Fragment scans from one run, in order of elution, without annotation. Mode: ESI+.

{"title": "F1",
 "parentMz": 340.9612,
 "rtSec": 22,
 "ions": [[64.979, 4], [104.993, 22], [177.012, 7], [214.967, 3], [258.958, 100], [299.984, 4], [340.962, 52]]}

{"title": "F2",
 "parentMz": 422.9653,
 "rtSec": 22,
 "ions": [[104.992, 25], [177.013, 4], [186.995, 38], [258.957, 11], [259.012, 2], [259.090, 1], [340.961, 4], [341.021, 4], [341.056, 1], [422.966, 100]]}

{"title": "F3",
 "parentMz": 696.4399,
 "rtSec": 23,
 "ions": [[284.972, 8], [286.970, 6], [450.981, 6], [532.936, 5], [532.981, 11], [546.953, 5], [581.546, 7], [636.942, 6], [679.417, 14], [696.437, 100]]}

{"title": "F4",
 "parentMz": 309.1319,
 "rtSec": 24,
 "ions": [[81.072, 7], [123.117, 41], [128.051, 5], [144.928, 15], [170.117, 10], [174.058, 7], [208.170, 8], [227.077, 14], [236.164, 100], [292.201, 26]]}

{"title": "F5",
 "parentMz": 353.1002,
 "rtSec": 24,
 "ions": [[120.964, 9], [188.955, 7], [189.047, 8], [202.970, 13], [270.957, 22], [271.005, 12], [271.116, 26], [284.969, 9], [335.227, 17], [353.103, 100]]}

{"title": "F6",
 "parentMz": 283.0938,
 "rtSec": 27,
 "ions": [[114.961, 11], [163.029, 11], [223.099, 9], [223.126, 13], [247.169, 12], [251.162, 13], [265.144, 14], [265.178, 12], [265.191, 11], [283.094, 100]]}

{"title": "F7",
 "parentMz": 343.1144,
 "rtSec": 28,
 "ions": [[59.062, 22], [88.113, 7], [163.074, 21], [234.083, 6], [261.108, 64], [283.133, 9], [301.145, 16], [301.167, 7], [302.145, 100], [326.172, 19]]}

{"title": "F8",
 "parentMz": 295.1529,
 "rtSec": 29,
 "ions": [[115.040, 10], [123.116, 44], [157.048, 24], [158.052, 26], [204.098, 20], [221.113, 13], [222.148, 100], [277.215, 39], [278.131, 35], [295.154, 90]]}

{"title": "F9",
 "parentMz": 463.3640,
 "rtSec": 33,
 "ions": [[88.113, 62], [376.259, 13], [463.363, 100]]}

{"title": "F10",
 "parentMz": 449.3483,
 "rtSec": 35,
 "ions": [[74.098, 16], [292.205, 1], [302.192, 1], [376.259, 13], [449.349, 100]]}

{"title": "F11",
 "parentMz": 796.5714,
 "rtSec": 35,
 "ions": [[376.261, 24], [398.236, 2], [404.287, 2], [409.163, 76], [410.166, 75], [421.319, 100], [796.574, 16]]}

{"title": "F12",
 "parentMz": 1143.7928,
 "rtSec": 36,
 "ions": [[376.260, 55], [393.287, 100], [751.515, 36], [768.539, 90], [769.537, 2], [1143.795, 32]]}

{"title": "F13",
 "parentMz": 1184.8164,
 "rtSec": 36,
 "ions": [[434.313, 100], [809.565, 54], [1184.822, 35]]}

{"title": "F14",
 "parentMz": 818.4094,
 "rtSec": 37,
 "ions": [[119.085, 9], [135.079, 2], [267.123, 2], [281.137, 5], [387.181, 24], [404.208, 15], [415.212, 100], [432.238, 58], [818.416, 39]]}

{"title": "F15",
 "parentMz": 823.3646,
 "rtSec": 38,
 "ions": [[409.162, 29], [437.194, 100], [823.369, 39]]}

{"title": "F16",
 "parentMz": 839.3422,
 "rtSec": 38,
 "ions": [[88.112, 3], [425.137, 5], [453.167, 17], [463.365, 83], [464.368, 100], [839.347, 4]]}

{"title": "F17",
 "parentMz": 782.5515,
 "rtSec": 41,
 "ions": [[376.258, 82], [390.275, 100], [393.286, 52], [407.302, 64], [438.199, 3], [765.526, 22], [782.554, 62]]}

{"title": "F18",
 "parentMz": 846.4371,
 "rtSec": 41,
 "ions": [[119.085, 9], [135.080, 2], [281.136, 5], [415.211, 100], [432.236, 63], [846.443, 43]]}

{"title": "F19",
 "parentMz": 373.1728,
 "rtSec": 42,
 "ions": [[59.062, 87], [237.155, 3], [271.939, 4], [306.214, 6], [338.245, 3], [338.274, 2], [355.216, 2], [355.280, 6], [356.098, 3], [373.178, 100]]}

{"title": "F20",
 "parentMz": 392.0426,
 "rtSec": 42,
 "ions": [[57.073, 6], [149.022, 12], [150.026, 5], [207.110, 17], [224.136, 13], [290.185, 7], [308.196, 95], [374.244, 100], [375.248, 15], [376.258, 14]]}

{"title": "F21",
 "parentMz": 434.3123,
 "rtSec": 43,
 "ions": [[59.062, 11], [119.085, 4], [120.089, 3], [121.092, 1], [135.079, 2], [136.082, 1], [283.147, 1], [376.261, 2], [417.218, 17], [434.314, 100]]}

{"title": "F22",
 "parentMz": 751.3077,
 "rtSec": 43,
 "ions": [[337.103, 4], [376.260, 100], [437.193, 39], [751.308, 5]]}

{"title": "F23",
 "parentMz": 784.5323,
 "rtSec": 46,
 "ions": [[376.260, 100], [392.255, 33], [393.285, 71], [409.279, 4], [599.501, 3], [767.503, 19], [784.531, 44]]}

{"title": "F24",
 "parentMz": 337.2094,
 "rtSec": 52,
 "ions": [[59.063, 72], [211.143, 2], [216.948, 2], [279.092, 3], [291.161, 2], [305.208, 4], [319.179, 2], [319.203, 3], [337.214, 100]]}

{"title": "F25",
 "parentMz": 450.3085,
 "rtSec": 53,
 "ions": [[59.063, 22], [119.086, 54], [135.083, 10], [300.295, 8], [344.317, 9], [377.262, 13], [392.252, 10], [433.176, 100], [433.203, 9], [433.327, 13]]}

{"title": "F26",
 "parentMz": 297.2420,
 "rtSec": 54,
 "ions": [[122.033, 5], [149.023, 100], [150.026, 98], [183.138, 13], [205.084, 11], [206.090, 28], [251.239, 6], [279.234, 29], [280.160, 45], [297.240, 33]]}

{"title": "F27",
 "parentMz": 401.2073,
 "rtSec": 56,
 "ions": [[59.063, 67], [88.113, 15], [89.114, 4], [296.950, 2], [340.963, 2], [384.267, 1], [384.287, 2], [401.207, 100]]}

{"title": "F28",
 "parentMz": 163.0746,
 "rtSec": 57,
 "ions": [[50.021, 2], [51.029, 7], [77.040, 48], [91.056, 4], [103.955, 3], [105.032, 97], [119.074, 2], [131.061, 4], [147.090, 4], [163.074, 100]]}

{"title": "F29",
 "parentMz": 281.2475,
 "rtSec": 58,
 "ions": [[122.030, 5], [123.035, 3], [149.023, 52], [150.026, 68], [151.027, 100], [205.085, 4], [206.090, 7], [207.089, 17], [235.241, 4], [281.249, 18]]}

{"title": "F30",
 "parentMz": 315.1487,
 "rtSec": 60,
 "ions": [[91.054, 86], [92.059, 68], [149.023, 79], [150.027, 83], [151.028, 100], [207.092, 38], [273.094, 34], [280.234, 75], [297.243, 33], [298.247, 49]]}

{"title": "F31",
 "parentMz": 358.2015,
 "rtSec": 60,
 "ions": [[205.082, 9], [256.963, 40], [309.210, 18], [309.245, 8], [313.137, 10], [323.260, 11], [341.094, 100], [341.237, 8], [341.268, 17], [358.204, 59]]}

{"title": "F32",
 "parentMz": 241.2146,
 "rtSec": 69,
 "ions": [[54.988, 3], [98.976, 100], [140.003, 50], [158.996, 12], [159.033, 14], [180.978, 26], [181.029, 6], [200.020, 7], [200.060, 10], [241.217, 22]]}

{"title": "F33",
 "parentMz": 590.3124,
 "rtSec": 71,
 "ions": [[104.109, 1], [146.981, 2], [385.273, 2], [407.256, 5], [427.302, 1], [531.249, 26], [555.274, 1], [573.370, 1], [573.401, 3], [590.318, 100]]}

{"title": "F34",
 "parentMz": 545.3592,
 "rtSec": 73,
 "ions": [[125.000, 3], [184.073, 100], [185.076, 26], [527.335, 11]]}

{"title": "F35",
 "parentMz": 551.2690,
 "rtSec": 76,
 "ions": [[59.062, 7], [119.085, 3], [272.257, 1], [400.170, 2], [410.269, 1], [490.961, 2], [508.246, 1], [534.259, 12], [542.876, 1], [551.268, 100]]}

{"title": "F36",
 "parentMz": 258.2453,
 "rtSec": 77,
 "ions": [[88.113, 8], [98.974, 17], [157.022, 13], [158.009, 9], [174.126, 8], [223.170, 19], [223.202, 12], [230.247, 100], [240.232, 49], [241.216, 18]]}

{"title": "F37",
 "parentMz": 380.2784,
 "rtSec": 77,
 "ions": [[102.127, 100], [149.021, 3], [195.120, 10], [251.046, 22], [256.956, 3], [338.974, 4], [363.228, 7], [363.294, 7], [363.318, 3], [380.277, 30]]}

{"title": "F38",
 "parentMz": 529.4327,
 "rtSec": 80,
 "ions": [[340.293, 8], [387.289, 10], [388.292, 100], [389.270, 3], [529.434, 13]]}

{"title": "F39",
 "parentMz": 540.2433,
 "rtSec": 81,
 "ions": [[287.068, 2], [327.101, 4], [405.145, 18], [445.179, 12], [479.190, 34], [523.225, 100], [540.247, 30]]}

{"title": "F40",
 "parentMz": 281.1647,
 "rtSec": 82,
 "ions": [[121.031, 4], [122.030, 5], [149.023, 58], [150.026, 78], [151.028, 100], [205.082, 4], [206.090, 8], [207.094, 19], [263.199, 3], [281.165, 28]]}

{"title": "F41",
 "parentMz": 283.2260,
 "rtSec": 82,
 "ions": [[114.959, 84], [162.987, 38], [171.022, 76], [177.165, 23], [181.123, 23], [223.043, 26], [241.223, 100], [265.227, 66], [265.255, 63], [266.171, 42]]}

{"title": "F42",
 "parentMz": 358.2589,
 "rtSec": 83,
 "ions": [[193.122, 12], [221.119, 16], [253.142, 18], [256.964, 12], [281.211, 36], [309.203, 100], [309.242, 6], [341.093, 31], [341.267, 6], [358.263, 25]]}

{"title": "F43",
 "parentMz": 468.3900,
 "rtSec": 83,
 "ions": [[133.083, 15], [283.169, 42], [408.286, 9], [411.348, 12], [411.372, 21], [415.323, 21], [425.378, 15], [433.339, 21], [451.360, 20], [468.396, 100]]}

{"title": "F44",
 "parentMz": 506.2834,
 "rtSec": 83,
 "ions": [[105.070, 14], [119.051, 6], [249.111, 12], [293.098, 3], [365.268, 32], [365.302, 3], [369.165, 14], [383.144, 3], [489.225, 100], [506.277, 57]]}

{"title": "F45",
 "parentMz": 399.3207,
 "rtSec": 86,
 "ions": [[59.062, 18], [199.073, 25], [256.957, 12], [296.293, 49], [299.165, 32], [338.969, 17], [339.152, 9], [381.289, 8], [381.311, 28], [399.318, 100]]}

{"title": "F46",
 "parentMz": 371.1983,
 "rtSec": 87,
 "ions": [[59.063, 100], [123.114, 7], [129.052, 11], [251.190, 8], [282.280, 11], [334.776, 7], [353.329, 8], [354.239, 8], [354.354, 13], [371.195, 73]]}

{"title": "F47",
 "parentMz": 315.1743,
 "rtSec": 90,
 "ions": [[59.065, 7], [91.053, 21], [115.053, 8], [117.069, 100], [149.022, 6], [150.023, 8], [256.116, 9], [280.239, 9], [298.239, 21], [315.173, 70]]}

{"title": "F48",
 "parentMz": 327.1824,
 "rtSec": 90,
 "ions": [[98.985, 13], [153.072, 12], [174.994, 13], [215.026, 12], [251.043, 13], [267.163, 100], [286.172, 8], [295.227, 16], [309.282, 16], [327.183, 30]]}

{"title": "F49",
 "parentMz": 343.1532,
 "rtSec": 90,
 "ions": [[88.114, 7], [105.034, 8], [163.075, 19], [301.143, 12], [302.145, 100], [308.261, 23], [325.236, 9], [325.280, 9], [326.266, 12], [326.305, 14]]}

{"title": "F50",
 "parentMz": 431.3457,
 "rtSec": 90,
 "ions": [[59.062, 87], [153.061, 35], [251.186, 89], [263.179, 31], [273.183, 59], [311.210, 39], [371.132, 24], [413.286, 32], [413.305, 100], [414.286, 64]]}

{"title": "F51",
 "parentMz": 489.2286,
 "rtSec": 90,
 "ions": [[59.063, 31], [105.068, 30], [239.150, 12], [301.144, 20], [357.315, 12], [369.169, 18], [392.348, 100], [409.379, 45], [431.179, 24], [489.224, 63]]}

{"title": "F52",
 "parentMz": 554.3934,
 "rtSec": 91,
 "ions": [[104.108, 3], [184.073, 15], [478.331, 7], [496.340, 100], [554.392, 15]]}

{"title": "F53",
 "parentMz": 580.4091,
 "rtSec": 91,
 "ions": [[184.073, 34], [301.141, 4], [302.146, 4], [504.346, 3], [522.357, 100], [580.408, 23]]}

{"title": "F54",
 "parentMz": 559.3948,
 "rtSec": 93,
 "ions": [[59.061, 13], [281.289, 11], [288.252, 1], [292.165, 4], [304.233, 2], [418.302, 5], [501.314, 3], [559.395, 100]]}

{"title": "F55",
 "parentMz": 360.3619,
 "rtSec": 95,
 "ions": [[105.034, 7], [119.084, 13], [163.074, 46], [240.268, 7], [283.268, 3], [301.141, 9], [325.271, 7], [343.154, 11], [343.292, 4], [360.360, 100]]}

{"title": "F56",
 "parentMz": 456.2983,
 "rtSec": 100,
 "ions": [[282.279, 2], [284.284, 3], [313.274, 12], [314.274, 9], [315.281, 39], [395.246, 5], [438.289, 22], [439.204, 2], [439.361, 2], [456.298, 100]]}

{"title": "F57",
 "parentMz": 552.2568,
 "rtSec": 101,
 "ions": [[136.931, 3], [192.957, 3], [389.309, 5], [411.313, 13], [431.187, 56], [476.234, 3], [491.200, 5], [492.240, 100], [494.232, 5], [509.261, 11]]}

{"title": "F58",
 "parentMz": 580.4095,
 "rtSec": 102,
 "ions": [[184.073, 19], [301.141, 5], [302.144, 6], [504.346, 5], [522.356, 100], [580.405, 21]]}

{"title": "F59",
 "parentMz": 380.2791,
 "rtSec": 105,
 "ions": [[60.083, 6], [89.060, 4], [102.127, 100], [133.085, 5], [195.123, 17], [233.079, 4], [251.046, 30], [279.155, 6], [362.288, 4], [363.310, 55]]}

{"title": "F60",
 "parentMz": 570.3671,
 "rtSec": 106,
 "ions": [[283.258, 32], [365.308, 38], [371.233, 24], [511.166, 21], [511.280, 100], [511.373, 23], [512.352, 48], [512.381, 23], [535.345, 20], [553.441, 44]]}

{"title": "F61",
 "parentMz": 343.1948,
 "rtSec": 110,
 "ions": [[163.073, 2], [193.050, 2], [283.264, 17], [284.266, 87], [301.137, 2], [302.143, 11], [343.195, 100]]}

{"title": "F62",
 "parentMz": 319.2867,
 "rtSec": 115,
 "ions": [[59.063, 29], [124.992, 42], [133.102, 58], [153.021, 33], [168.038, 26], [172.944, 40], [270.219, 100], [284.267, 57], [301.153, 35], [301.225, 47]]}

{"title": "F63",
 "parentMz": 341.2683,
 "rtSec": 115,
 "ions": [[152.062, 2], [167.085, 3], [239.235, 3], [265.065, 2], [296.294, 100], [301.139, 2], [305.283, 2], [323.305, 2], [341.264, 54]]}

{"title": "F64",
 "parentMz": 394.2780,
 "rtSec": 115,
 "ions": [[121.100, 4], [133.084, 4], [195.123, 19], [209.135, 3], [293.183, 4], [303.184, 5], [303.200, 5], [334.172, 19], [377.261, 100], [377.324, 27]]}

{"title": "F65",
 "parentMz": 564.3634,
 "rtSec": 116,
 "ions": [[184.071, 13], [268.297, 35], [272.264, 3], [275.115, 4], [279.156, 4], [286.310, 100], [399.334, 4], [504.334, 5], [506.363, 3], [547.364, 4]]}

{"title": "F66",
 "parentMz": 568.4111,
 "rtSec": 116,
 "ions": [[184.072, 11], [492.345, 7], [510.355, 100], [568.407, 18]]}

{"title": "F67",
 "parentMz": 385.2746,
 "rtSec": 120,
 "ions": [[59.063, 91], [185.134, 45], [293.224, 44], [303.144, 78], [311.244, 46], [324.332, 100], [325.226, 43], [367.306, 72], [368.291, 54], [368.321, 36]]}

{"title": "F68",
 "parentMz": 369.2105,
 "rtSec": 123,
 "ions": [[59.069, 1], [181.052, 1], [233.085, 3], [261.110, 1], [273.108, 1], [301.142, 2], [309.282, 5], [310.283, 25], [351.323, 2], [369.212, 100]]}

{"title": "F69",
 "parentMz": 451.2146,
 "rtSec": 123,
 "ions": [[173.078, 1], [307.239, 4], [369.209, 3], [378.329, 1], [380.298, 1], [391.269, 1], [415.320, 3], [416.323, 1], [433.296, 1], [451.213, 100]]}

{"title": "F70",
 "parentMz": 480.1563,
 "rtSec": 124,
 "ions": [[207.033, 41], [223.063, 75], [281.051, 100], [297.081, 48], [339.291, 25], [355.069, 31], [371.101, 35], [445.112, 13], [463.132, 49], [480.159, 15]]}

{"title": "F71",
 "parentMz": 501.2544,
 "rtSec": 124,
 "ions": [[59.062, 3], [367.195, 100], [441.231, 29], [457.265, 2], [501.253, 69]]}

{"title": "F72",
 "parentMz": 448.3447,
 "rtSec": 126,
 "ions": [[81.072, 15], [170.128, 15], [303.228, 41], [304.236, 100], [321.242, 9], [322.249, 14], [385.309, 10], [395.291, 26], [413.299, 65], [431.317, 37]]}

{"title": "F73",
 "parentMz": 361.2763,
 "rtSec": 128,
 "ions": [[163.074, 57], [164.076, 35], [269.304, 31], [287.255, 29], [301.140, 100], [301.216, 44], [302.140, 30], [326.280, 23], [344.153, 19], [344.284, 21]]}

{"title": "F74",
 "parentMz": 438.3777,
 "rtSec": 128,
 "ions": [[59.064, 12], [133.085, 15], [239.145, 46], [266.283, 36], [284.291, 13], [296.199, 22], [378.201, 19], [420.288, 13], [421.350, 100], [438.375, 89]]}

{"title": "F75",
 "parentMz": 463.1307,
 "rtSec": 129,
 "ions": [[59.062, 36], [88.113, 46], [207.035, 36], [223.062, 100], [281.052, 91], [297.086, 59], [345.212, 44], [428.299, 53], [428.324, 39], [463.129, 36]]}

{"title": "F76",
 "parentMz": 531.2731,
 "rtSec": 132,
 "ions": [[59.061, 9], [119.085, 39], [133.064, 11], [274.276, 67], [275.277, 80], [390.306, 12], [411.186, 12], [430.120, 9], [471.298, 25], [472.294, 100]]}

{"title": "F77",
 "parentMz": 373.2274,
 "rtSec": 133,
 "ions": [[81.071, 9], [95.086, 7], [245.226, 9], [246.230, 43], [263.235, 14], [264.242, 80], [282.253, 6], [295.194, 51], [338.277, 100], [356.285, 75]]}

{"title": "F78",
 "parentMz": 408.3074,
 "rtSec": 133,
 "ions": [[149.022, 21], [195.119, 11], [221.175, 32], [250.179, 38], [266.172, 16], [326.226, 8], [362.301, 7], [391.287, 12], [391.336, 13], [408.307, 100]]}

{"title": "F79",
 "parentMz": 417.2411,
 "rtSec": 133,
 "ions": [[59.065, 5], [279.217, 7], [295.189, 9], [296.201, 22], [297.196, 48], [357.222, 14], [357.264, 5], [381.313, 6], [399.319, 14], [417.242, 100]]}

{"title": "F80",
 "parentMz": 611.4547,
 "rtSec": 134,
 "ions": [[295.195, 100], [355.219, 4], [551.435, 99], [611.457, 22]]}

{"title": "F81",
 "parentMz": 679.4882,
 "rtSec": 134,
 "ions": [[300.289, 4], [301.210, 47], [349.215, 4], [401.267, 100], [423.197, 2], [423.251, 10], [559.447, 5], [643.378, 2], [677.243, 3], [679.483, 85]]}

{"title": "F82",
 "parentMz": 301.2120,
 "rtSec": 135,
 "ions": [[241.271, 1], [255.285, 5], [265.267, 2], [266.258, 1], [270.280, 1], [271.281, 18], [283.281, 15], [284.266, 2], [284.294, 2], [301.210, 100]]}

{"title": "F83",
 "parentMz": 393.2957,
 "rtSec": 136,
 "ions": [[150.026, 2], [292.203, 2], [293.189, 2], [302.187, 2], [310.173, 3], [311.175, 10], [311.251, 2], [352.206, 3], [376.258, 50], [393.295, 100]]}

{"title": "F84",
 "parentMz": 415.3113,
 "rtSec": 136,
 "ions": [[295.194, 100], [355.216, 20]]}

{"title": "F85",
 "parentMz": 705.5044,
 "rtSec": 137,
 "ions": [[300.290, 11], [301.211, 35], [301.292, 5], [427.282, 100], [449.262, 2], [664.380, 7], [705.504, 69]]}

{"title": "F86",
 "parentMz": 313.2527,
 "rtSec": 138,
 "ions": [[91.055, 82], [149.023, 100], [187.143, 4], [205.087, 32], [213.166, 5], [239.069, 6], [281.244, 5], [295.194, 99], [295.239, 14], [313.255, 71]]}

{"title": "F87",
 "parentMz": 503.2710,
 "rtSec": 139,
 "ions": [[59.062, 6], [369.208, 100], [425.210, 3], [443.149, 3], [443.247, 40], [443.296, 5], [459.413, 7], [485.336, 6], [486.361, 2], [503.275, 77]]}

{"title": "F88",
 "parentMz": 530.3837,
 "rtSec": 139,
 "ions": [[274.275, 21], [341.309, 5], [383.294, 2], [391.333, 7], [410.273, 3], [427.271, 2], [471.313, 31], [471.348, 2], [495.350, 7], [530.378, 100]]}

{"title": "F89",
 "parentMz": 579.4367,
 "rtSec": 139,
 "ions": [[300.289, 7], [301.140, 100], [301.211, 15], [301.294, 7], [579.434, 16]]}

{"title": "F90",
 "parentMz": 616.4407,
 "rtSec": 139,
 "ions": [[213.110, 9], [301.152, 5], [343.174, 18], [381.223, 5], [453.359, 33], [469.356, 25], [557.182, 6], [581.407, 19], [599.418, 8], [616.443, 100]]}

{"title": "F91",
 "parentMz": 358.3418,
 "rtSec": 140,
 "ions": [[59.063, 55], [152.062, 5], [256.964, 20], [323.282, 5], [323.295, 6], [323.310, 5], [340.362, 16], [341.094, 100], [341.263, 6], [341.291, 11]]}

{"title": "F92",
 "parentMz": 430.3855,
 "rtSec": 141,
 "ions": [[311.294, 61], [381.305, 2], [395.315, 2], [413.306, 2], [413.337, 3], [430.389, 100]]}

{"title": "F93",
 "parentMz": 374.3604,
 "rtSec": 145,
 "ions": [[88.077, 2], [265.249, 2], [279.238, 1], [311.291, 2], [312.322, 18], [339.288, 5], [356.345, 3], [357.278, 2], [357.310, 1], [374.361, 100]]}

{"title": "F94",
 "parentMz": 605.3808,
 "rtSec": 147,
 "ions": [[301.140, 25], [321.211, 61], [322.213, 100], [323.214, 73], [327.227, 56], [504.304, 8], [544.201, 9], [545.143, 4], [545.331, 10], [547.353, 2]]}

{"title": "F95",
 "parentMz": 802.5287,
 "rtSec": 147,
 "ions": [[459.217, 38], [520.270, 83], [741.471, 39], [802.525, 100]]}

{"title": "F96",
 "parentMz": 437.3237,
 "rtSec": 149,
 "ions": [[261.048, 1], [336.185, 17], [377.127, 1], [377.203, 1], [377.231, 5], [396.204, 2], [419.345, 1], [420.298, 1], [437.322, 100]]}

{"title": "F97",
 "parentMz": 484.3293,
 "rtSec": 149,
 "ions": [[312.317, 2], [341.307, 9], [342.309, 8], [343.310, 37], [364.265, 2], [423.277, 4], [425.272, 3], [466.321, 20], [467.370, 1], [484.331, 100]]}

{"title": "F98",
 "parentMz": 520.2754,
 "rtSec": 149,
 "ions": [[242.279, 3], [357.353, 3], [383.307, 4], [459.218, 17], [476.355, 4], [476.390, 23], [477.239, 7], [477.316, 3], [479.203, 3], [520.276, 100]]}

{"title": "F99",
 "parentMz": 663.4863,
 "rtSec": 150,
 "ions": [[321.210, 89], [381.235, 5], [603.467, 100]]}

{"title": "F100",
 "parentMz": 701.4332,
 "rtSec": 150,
 "ions": [[345.213, 3], [355.274, 2], [369.323, 3], [371.164, 3], [371.226, 49], [419.361, 2], [641.423, 2], [641.515, 3], [660.296, 9], [701.434, 100]]}

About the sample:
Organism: Mus musculus
Run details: treatment: palmitate + oleate; genotype: RAGE knockout; method: QTOF positive mode; material: macrophages
Dataset: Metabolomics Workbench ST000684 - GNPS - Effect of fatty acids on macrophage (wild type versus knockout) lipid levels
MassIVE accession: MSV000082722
